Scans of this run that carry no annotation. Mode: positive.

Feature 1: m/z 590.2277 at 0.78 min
175.0136/0.012 | 181.0260/0.036 | 201.0443/0.015 | 227.0449/0.018 |
313.1187/0.076 | 369.1820/0.127 | 395.0674/0.039 | 396.0759/0.034 |
488.1292/0.025 | 534.1688/0.171 | 544.1777/0.035 | 544.2178/0.016 |
588.3821/0.015 | 590.2272/1.000

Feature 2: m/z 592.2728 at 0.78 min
181.0286/0.090 | 371.1898/0.128 | 398.2409/1.000 | 398.2713/0.106 |
451.1624/0.141 | 451.1924/0.141 | 490.1146/0.236 | 532.1913/0.092 |
533.1761/0.256 | 533.2755/0.092 | 536.1705/0.123 | 540.9204/0.062 |
548.2084/0.062 | 551.2081/0.125

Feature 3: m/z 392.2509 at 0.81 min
57.0734/0.041 | 116.9688/0.032 | 149.0246/0.048 | 195.0332/0.097 |
196.0400/0.023 | 197.0388/0.018 | 207.1130/0.088 | 224.1405/0.093 |
271.9398/0.030 | 290.1834/0.046 | 308.1964/0.265 | 333.2045/0.029 |
374.2451/0.260 | 392.2557/1.000

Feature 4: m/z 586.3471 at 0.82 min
104.1090/0.052 | 116.9675/0.036 | 184.0724/0.276 | 195.0356/0.279 |
217.0139/0.029 | 392.2562/0.037 | 550.3287/0.107 | 568.2374/0.034 |
568.3408/1.000 | 586.3486/0.693

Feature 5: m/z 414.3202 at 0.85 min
83.0508/0.019 | 85.0317/0.084 | 100.1159/0.031 | 119.0858/0.049 |
144.0955/0.022 | 148.8898/0.015 | 257.0638/0.026 | 293.0099/0.021 |
313.1201/0.047 | 351.1833/0.023 | 354.0334/0.023 | 369.1825/0.197 |
397.3000/0.016 | 414.3232/1.000

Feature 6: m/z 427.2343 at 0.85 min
59.0648/0.716 | 59.0850/0.033 | 146.8728/0.086 | 232.9862/0.129 |
232.9946/0.032 | 385.2034/0.028 | 427.2383/1.000

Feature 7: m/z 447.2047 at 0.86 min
59.0631/0.006 | 59.0685/0.012 | 165.0311/0.185 | 195.0363/0.125 |
195.0589/0.033 | 208.9487/0.011 | 253.0879/0.093 | 297.1310/0.087 |
332.1587/0.014 | 353.1880/0.195 | 353.2137/0.044 | 391.1509/0.085 |
429.1009/0.048 | 447.2061/1.000

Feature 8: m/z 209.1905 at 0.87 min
55.0574/0.056 | 81.0729/0.056 | 85.1036/0.069 | 91.0562/0.107 |
95.0887/0.055 | 107.0872/0.094 | 125.0989/0.116 | 135.1158/0.131 |
150.0655/0.046 | 151.1497/0.046 | 152.0594/0.093 | 153.1263/0.189 |
167.1373/0.186 | 209.1878/1.000

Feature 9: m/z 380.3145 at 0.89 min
101.0646/0.019 | 131.0997/0.065 | 149.0245/0.313 | 149.0326/0.070 |
150.0258/0.140 | 195.0397/0.133 | 249.0779/0.060 | 256.9654/0.244 |
321.1766/0.068 | 338.9681/0.157 | 345.2053/0.035 | 363.3084/0.036 |
380.3139/1.000

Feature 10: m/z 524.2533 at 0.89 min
331.1305/0.137 | 377.0916/0.063 | 387.1931/0.086 | 395.1016/0.159 |
433.1542/0.086 | 451.1658/1.000 | 507.2240/0.078 | 524.2568/0.091

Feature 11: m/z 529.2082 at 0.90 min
116.9681/0.027 | 195.0356/0.182 | 409.1749/0.198 | 473.1471/1.000 |
529.2081/0.340

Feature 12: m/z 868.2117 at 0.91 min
559.1401/0.046 | 570.1720/0.083 | 614.1611/1.000 | 674.1793/0.141 |
808.1888/0.633 | 868.2115/0.934

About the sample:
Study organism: Homo sapiens/Rattus norvegicus
Run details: method: QTOF positive mode
Title: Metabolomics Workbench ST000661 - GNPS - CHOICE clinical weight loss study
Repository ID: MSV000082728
